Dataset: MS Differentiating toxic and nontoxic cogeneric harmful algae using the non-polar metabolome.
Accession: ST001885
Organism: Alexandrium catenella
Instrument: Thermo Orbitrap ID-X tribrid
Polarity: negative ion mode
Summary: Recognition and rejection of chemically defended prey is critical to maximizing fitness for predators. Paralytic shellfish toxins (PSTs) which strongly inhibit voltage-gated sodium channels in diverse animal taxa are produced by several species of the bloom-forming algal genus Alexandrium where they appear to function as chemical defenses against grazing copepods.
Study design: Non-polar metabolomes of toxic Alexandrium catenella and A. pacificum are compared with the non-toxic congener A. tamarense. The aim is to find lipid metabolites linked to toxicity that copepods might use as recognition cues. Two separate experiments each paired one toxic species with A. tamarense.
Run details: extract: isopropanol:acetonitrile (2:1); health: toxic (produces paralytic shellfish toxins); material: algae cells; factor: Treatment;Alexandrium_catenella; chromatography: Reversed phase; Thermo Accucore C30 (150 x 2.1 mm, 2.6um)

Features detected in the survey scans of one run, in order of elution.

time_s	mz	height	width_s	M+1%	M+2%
183	160.842	1.0e5	3	-	-
183	1342.922	2.6e5	3	-	-
183	201.802	2.4e5	2	-	-
183	1669.071	2.1e5	2	94	63
183	1771.115	1.9e5	3	144	-
183	643.388	1.2e5	3	-	-
183	1870.137	1.0e5	3	-	-
183	1344.927	9.6e4	2	-	-
184	505.333	4.1e5	6	-	-
184	805.440	3.6e5	4	44	-
184	1584.037	9.9e4	2	-	-
184	661.439	9.8e4	3	-	-
184	1539.027	9.4e4	2	109	-
184	924.642	9.1e4	3	-	-
184	802.548	2.8e5	3	58	-
184	926.658	2.4e5	5	42	-
184	764.436	2.2e5	3	54	-
184	231.932	1.6e5	7	-	-
184	843.567	1.1e5	2	-	-
185	1212.917	2.0e5	19	33	-
185	159.975	1.4e5	2	-	-
185	672.449	1.3e5	7	-	-
185	837.585	1.3e5	4	-	-
185	1438.996	1.3e5	2	122	-
185	1312.910	1.1e5	5	-	-
185	435.007	9.0e4	10	-	-
185	814.530	2.1e5	3	51	-
185	982.663	1.7e5	8	57	-
185	792.473	1.7e5	2	61	-
185	506.337	1.6e5	5	-	-
185	695.428	1.5e5	3	65	-
185	736.514	1.2e5	3	-	-
185	663.401	1.1e5	2	-	-
185	337.029	1.0e5	9	-	-
185	561.036	9.6e4	4	-	-
185	505.011	9.3e4	8	-	-
186	816.481	4.4e5	2	56	-
186	704.495	3.4e5	4	30	-
186	648.484	2.4e5	4	59	-
186	502.355	2.2e5	3	30	-
186	1448.087	2.0e5	2	40	-
186	979.544	1.8e5	3	-	-
186	769.464	1.7e5	2	-	-
186	804.481	1.6e5	3	-	-
186	861.513	1.3e5	4	-	-
186	753.471	1.1e5	5	-	-
186	387.026	1.0e5	3	-	-
186	241.011	1.0e5	8	-	-
186	619.020	1.0e5	4	-	-
186	1687.090	1.0e5	4	113	-
186	771.444	9.6e4	3	-	-
186	273.017	9.5e4	7	-	-
186	176.998	9.1e4	3	-	-
186	976.536	9.0e4	9	-	-
186	760.454	5.0e5	4	47	19
186	1400.976	3.5e5	4	95	36
186	896.517	2.6e5	4	49	29
186	283.265	2.4e5	3	25	-
186	858.501	2.2e5	4	87	53
186	1578.130	1.9e5	3	100	61
186	700.492	1.6e5	6	52	-
186	795.506	1.4e5	4	-	-
186	479.091	1.1e5	3	-	-
186	609.400	9.4e4	5	-	-
186	834.606	9.3e4	3	-	-
186	351.008	9.0e4	4	-	-
186	666.420	9.0e4	3	-	-
187	788.486	3.7e5	4	-	-
187	669.452	3.3e5	4	-	-
187	670.456	2.4e5	4	-	-
187	813.553	1.7e5	2	-	-
187	991.502	1.4e5	2	-	-
187	973.512	1.3e5	4	-	-
187	483.009	1.1e5	11	-	-
187	220.984	1.1e5	6	-	-
187	569.022	1.1e5	13	-	-
187	969.524	9.6e4	7	68	-
187	433.012	9.3e4	6	-	-
188	1253.773	2.5e5	4	112	47
188	750.514	2.3e5	3	-	-
188	744.460	2.1e5	4	58	-
188	944.572	1.7e5	7	48	-
188	866.556	1.7e5	4	77	-
188	1708.171	1.6e5	2	64	-
188	708.542	1.4e5	4	-	-
188	703.456	1.2e5	5	-	-
188	655.422	1.2e5	3	-	-
188	1587.060	1.2e5	3	91	-
188	674.429	1.1e5	3	-	-
188	276.992	1.1e5	12	-	-
188	461.307	1.1e5	3	-	-
188	685.443	1.9e5	3	41	-
188	776.486	1.9e5	5	62	-
188	644.474	1.8e5	4	60	-
188	847.498	1.3e5	3	-	-
189	853.511	2.5e5	4	68	-
189	867.515	2.1e5	3	-	-
189	848.503	1.4e5	5	-	-
189	455.354	1.8e5	4	33	-
189	741.472	1.4e5	4	40	-
189	538.376	1.2e5	6	-	-
190	1055.596	4.9e5	4	61	28
190	939.530	4.7e5	4	64	23
190	1559.981	3.8e5	3	113	57
190	861.548	2.4e5	4	58	-
190	1609.996	2.3e5	3	87	56
190	598.432	1.3e5	5	-	-
190	776.553	1.2e5	4	-	-
190	300.992	9.7e4	14	-	-
190	766.476	4.6e5	3	25	-
190	409.311	4.4e5	3	36	-
190	696.542	3.5e5	6	43	-
190	680.511	2.5e5	3	36	-
190	985.519	2.2e5	3	75	-
190	541.370	2.1e5	4	-	-
190	1253.825	2.0e5	2	-	-
190	881.470	1.5e5	4	60	-
190	1413.696	1.4e5	6	86	-
190	495.370	1.2e5	5	-	-
190	1121.704	1.2e5	3	-	-
190	639.382	1.1e5	3	-	-
190	699.459	1.0e5	3	54	-
190	1595.055	1.0e5	3	-	-
190	427.391	1.0e5	3	-	-
190	1577.959	1.0e5	3	-	-
190	609.390	9.6e4	3	-	-
190	933.499	9.6e4	4	-	-
191	831.455	4.9e5	3	55	-
191	595.411	4.8e5	4	26	-
191	635.464	4.1e5	4	37	-
191	955.564	3.9e5	4	48	-
191	863.499	3.6e5	4	52	-
191	692.422	3.3e5	2	-	-
191	879.503	3.1e5	3	73	-
191	299.099	3.0e5	5	-	-
191	1527.943	2.2e5	2	85	-
191	663.448	2.0e5	3	-	-
191	577.483	1.5e5	3	-	-
191	1009.588	1.4e5	6	82	-
191	345.104	1.4e5	4	-	-
191	732.460	1.2e5	4	-	-
191	662.500	1.2e5	4	-	-
191	711.505	2.7e5	6	46	-
191	666.495	2.6e5	3	-	-
191	807.482	2.1e5	2	61	-
191	1535.982	2.1e5	3	-	-
191	231.932	1.8e5	4	-	-
191	887.532	1.5e5	3	57	-
191	673.468	1.2e5	10	-	-
191	874.605	9.6e4	4	-	-
191	465.018	9.5e4	14	-	-
192	877.216	5.7e5	4	77	38
192	1143.633	4.7e5	3	60	29
192	574.451	3.0e5	4	36	-
192	885.499	2.8e5	3	50	-
192	485.433	2.2e5	5	-	-
192	858.574	1.1e5	4	85	-
192	1635.064	3.2e5	3	122	65
192	323.013	1.3e5	12	-	-
192	239.060	9.6e4	3	-	-
193	1689.110	2.1e5	3	103	79
193	1857.185	1.1e5	2	51	-
194	788.486	2.8e5	3	50	-
194	1065.271	2.5e5	4	50	-
194	685.443	2.2e5	3	42	-
194	772.558	2.0e5	4	-	-
194	837.516	1.9e5	4	62	-
194	857.563	1.6e5	3	-	-
194	856.567	1.6e5	3	51	-
195	1490.075	2.6e5	3	100	41
195	459.327	2.2e5	4	-	-
195	856.556	1.3e5	6	-	-
195	505.333	1.2e5	3	-	-
195	625.516	2.5e5	11	41	-
195	818.496	1.6e5	3	-	-
196	819.538	1.1e5	2	-	-
196	1390.043	3.6e5	4	84	46
196	756.522	2.1e5	5	-	-
196	569.421	1.7e5	3	-	-
197	772.491	2.3e5	4	52	-
197	823.244	1.2e5	6	-	-
197	809.963	1.2e5	6	-	-
197	1416.041	9.4e4	3	-	-
197	833.553	1.7e5	8	56	-
197	711.484	9.2e4	4	-	-
197	1563.119	8.9e4	3	-	-
198	790.548	4.1e5	6	55	-
198	756.542	2.9e5	4	-	-
198	756.532	2.1e5	6	55	41
198	757.526	1.4e5	4	62	-
199	1656.117	1.3e5	6	116	-
199	1488.098	1.1e5	4	110	74
199	609.427	1.5e5	7	-	-
199	688.456	1.3e5	5	-	-
199	1666.962	1.0e5	20	-	-
200	1561.049	1.4e5	3	108	82
200	634.505	1.2e5	3	-	-
200	744.460	9.0e4	8	-	-
200	549.433	3.6e5	3	39	-
200	849.548	2.1e5	4	54	-
200	623.464	1.9e5	8	-	-
200	1003.565	1.5e5	3	-	-
200	803.544	1.5e5	4	-	-
200	1694.127	1.3e5	3	120	52
200	760.558	1.3e5	6	-	-
201	767.495	5.0e5	4	48	-
201	646.490	4.6e5	4	40	-
201	650.483	3.9e5	6	-	-
201	811.465	1.9e5	4	-	-
201	985.519	1.5e5	6	65	-
201	702.471	1.2e5	3	-	-
201	930.543	1.0e5	6	-	-
201	756.482	9.8e4	5	-	-
201	843.527	4.2e5	4	54	15
201	748.498	1.9e5	3	45	-
201	999.535	1.7e5	6	54	-
201	1307.702	9.4e4	4	-	-
201	473.364	9.3e4	4	-	-
201	519.027	8.9e4	9	-	-
202	625.422	4.2e5	5	55	-
202	1559.066	1.6e5	3	122	73
202	204.989	1.1e5	12	-	-
202	353.004	8.9e4	9	-	-
202	670.482	1.9e5	3	40	-
202	405.017	1.2e5	14	-	-
202	250.995	1.1e5	8	-	-
202	173.436	9.7e4	3	-	-
203	1001.514	5.0e5	5	74	20
203	643.479	2.3e5	3	37	-
203	791.543	1.9e5	3	-	-
203	822.529	1.8e5	4	-	-
203	341.004	1.6e5	12	-	-
203	734.498	1.3e5	4	56	-
203	569.497	1.1e5	4	-	-
203	691.479	9.9e4	4	-	-
203	1095.633	9.7e4	2	-	-
203	433.012	9.6e4	8	-	-
204	855.488	4.9e5	4	47	-
204	1576.008	2.0e5	2	102	39
204	568.494	1.9e5	4	-	-
204	156.981	1.6e5	4	-	-
204	851.553	1.4e5	3	-	-
204	355.019	1.3e5	8	-	-
204	639.438	1.3e5	3	56	-
204	308.998	1.2e5	10	-	-
204	317.006	1.0e5	5	-	-
204	879.528	9.4e4	6	64	-
204	515.426	9.2e4	4	-	-
204	1183.909	5.6e5	3	75	28
204	718.466	4.3e5	4	35	-
204	458.397	3.9e5	4	38	-
204	687.469	3.4e5	4	51	32
204	159.975	2.9e5	4	-	-
204	847.569	2.5e5	4	52	-
204	790.524	2.4e5	4	64	-
204	579.416	2.0e5	4	41	-
204	469.030	1.1e5	8	-	-
204	846.536	1.0e5	2	-	-
204	686.477	1.0e5	3	-	-
204	909.556	9.2e4	6	-	-
204	1062.926	9.2e4	8	-	-
204	1625.054	9.0e4	3	-	-
205	993.664	2.8e5	3	57	-
205	798.574	1.6e5	3	-	-
205	871.519	1.5e5	3	37	-
205	590.445	1.5e5	4	-	-
205	831.538	1.1e5	5	38	-
205	455.014	1.0e5	9	-	-
205	895.524	9.3e4	3	-	-
205	242.987	9.1e4	8	-	-
205	417.017	9.1e4	9	-	-
205	300.992	9.0e4	9	-	-
205	194.989	9.0e4	9	-	-
205	792.563	5.5e5	3	47	9
205	949.535	4.5e5	4	57	17
205	509.395	4.4e5	5	30	-
205	965.565	2.9e5	3	55	-
205	1006.578	2.8e5	3	44	-
205	909.539	2.3e5	3	46	-
205	861.585	2.3e5	3	54	-
205	293.176	1.9e5	8	-	-
205	533.389	1.7e5	3	-	-
205	291.008	1.6e5	7	-	-
205	345.104	1.6e5	4	-	-
205	824.590	1.6e5	4	-	-
205	811.464	1.4e5	2	-	-
205	623.435	1.3e5	5	44	-
205	614.446	1.3e5	3	-	-
205	226.995	1.2e5	8	-	-
205	437.023	1.2e5	9	-	-
205	683.521	1.1e5	3	-	-
205	537.018	1.1e5	11	-	-
205	276.992	1.0e5	7	-	-
205	358.994	1.0e5	9	-	-
205	367.003	9.7e4	4	-	-
205	531.027	9.6e4	7	-	-
205	573.419	9.4e4	3	-	-
205	756.542	9.3e4	3	-	-
205	332.998	9.2e4	12	-	-
205	333.018	8.9e4	9	-	-
206	1283.701	5.5e5	3	73	34
206	639.531	5.5e5	4	49	-
206	595.505	2.9e5	4	50	-
206	654.487	2.7e5	3	-	-
206	1009.587	2.0e5	5	69	-
206	1193.718	1.6e5	5	64	-
206	822.537	1.5e5	6	82	-
206	732.503	1.4e5	2	-	-
206	259.002	1.4e5	8	-	-
206	192.989	1.4e5	11	-	-
206	744.482	1.3e5	3	42	-
206	956.596	1.1e5	3	-	-
206	982.663	1.1e5	3	-	-
206	792.526	1.8e5	3	50	35
206	769.562	1.4e5	4	-	-
206	878.600	1.2e5	3	-	-
206	702.472	1.1e5	2	-	-
207	813.516	5.2e5	4	54	-
207	199.805	3.8e5	2	-	-
207	170.833	1.6e5	3	-	-
207	1603.037	1.3e5	3	-	-
207	473.005	9.3e4	12	-	-
207	821.554	3.5e5	5	56	-
207	835.569	3.1e5	7	68	-
207	1079.286	1.5e5	3	-	-
207	760.515	1.4e5	5	-	-
207	1553.994	1.2e5	3	-	-
207	820.541	1.2e5	2	-	-
208	759.491	2.6e5	5	-	-
208	1537.049	2.5e5	6	79	-
208	1553.957	2.0e5	6	80	-
208	1386.005	1.2e5	3	-	-
208	1540.065	1.1e5	3	-	-
208	869.542	9.1e4	2	-	-
209	771.546	2.6e5	5	-	-
209	1614.028	2.2e5	4	87	83
209	809.490	1.9e5	5	-	-
209	793.475	1.7e5	4	-	-
209	945.488	1.3e5	4	-	-
209	760.482	1.2e5	4	-	-
209	772.560	1.0e5	4	-	-
209	813.481	4.7e5	6	38	-
209	1015.529	3.9e5	10	69	-
209	1732.039	2.3e5	5	117	70
209	600.466	2.0e5	4	-	-
209	777.252	1.4e5	5	-	-
209	1638.086	9.7e4	4	-	-
210	869.516	4.3e5	5	18	-
210	748.514	4.0e5	7	-	-
210	1145.682	2.4e5	4	76	-
210	753.978	1.5e5	4	-	-
210	763.469	1.2e5	3	-	-
210	834.474	4.4e5	6	31	-
210	724.573	2.0e5	4	75	-
210	889.616	1.4e5	3	-	-
210	1850.837	1.3e5	6	-	-
210	812.485	1.2e5	5	-	-
211	877.579	4.3e5	5	63	-
211	1513.998	2.7e5	3	125	70
211	933.502	2.5e5	7	88	-
211	1504.003	2.1e5	4	109	67
211	730.475	1.2e5	4	-	-
211	173.435	2.7e5	7	-	-
211	1720.988	2.5e5	3	-	-
211	1027.566	2.2e5	2	81	-
211	1237.778	2.1e5	3	79	-
211	739.501	1.8e5	6	-	-
211	749.517	1.7e5	6	-	-
211	913.513	1.4e5	4	-	-
211	1163.899	1.3e5	3	-	-
211	1719.984	1.2e5	3	-	-
211	732.482	1.2e5	4	-	-
212	717.495	4.1e5	9	49	-
212	819.527	4.0e5	4	38	-
212	1366.977	3.2e5	4	67	33
212	851.564	3.1e5	4	41	-
212	173.436	2.5e5	7	-	-
212	966.668	2.4e5	6	64	-
212	1191.772	1.6e5	2	-	-
212	1557.990	1.3e5	3	-	-
212	549.433	1.2e5	4	-	-
212	1467.008	1.1e5	2	80	-
212	1559.996	1.1e5	3	-	-
212	536.433	1.0e5	5	-	-
212	172.830	9.2e4	6	-	-
212	891.530	3.5e5	7	52	-
212	195.811	3.0e5	2	-	-
212	199.805	2.5e5	2	-	-
212	231.932	2.0e5	10	-	-
212	737.405	1.6e5	6	-	-
212	774.529	1.4e5	2	-	-
212	225.008	1.4e5	6	-	-
213	743.511	2.9e5	13	-	-
213	1842.135	1.8e5	2	104	-
213	666.495	1.7e5	8	-	-
213	797.463	1.3e5	2	-	-
213	1626.105	3.1e5	3	40	-
213	875.539	2.5e5	6	-	-
213	751.473	2.2e5	2	-	-
213	1725.135	1.0e5	3	102	-
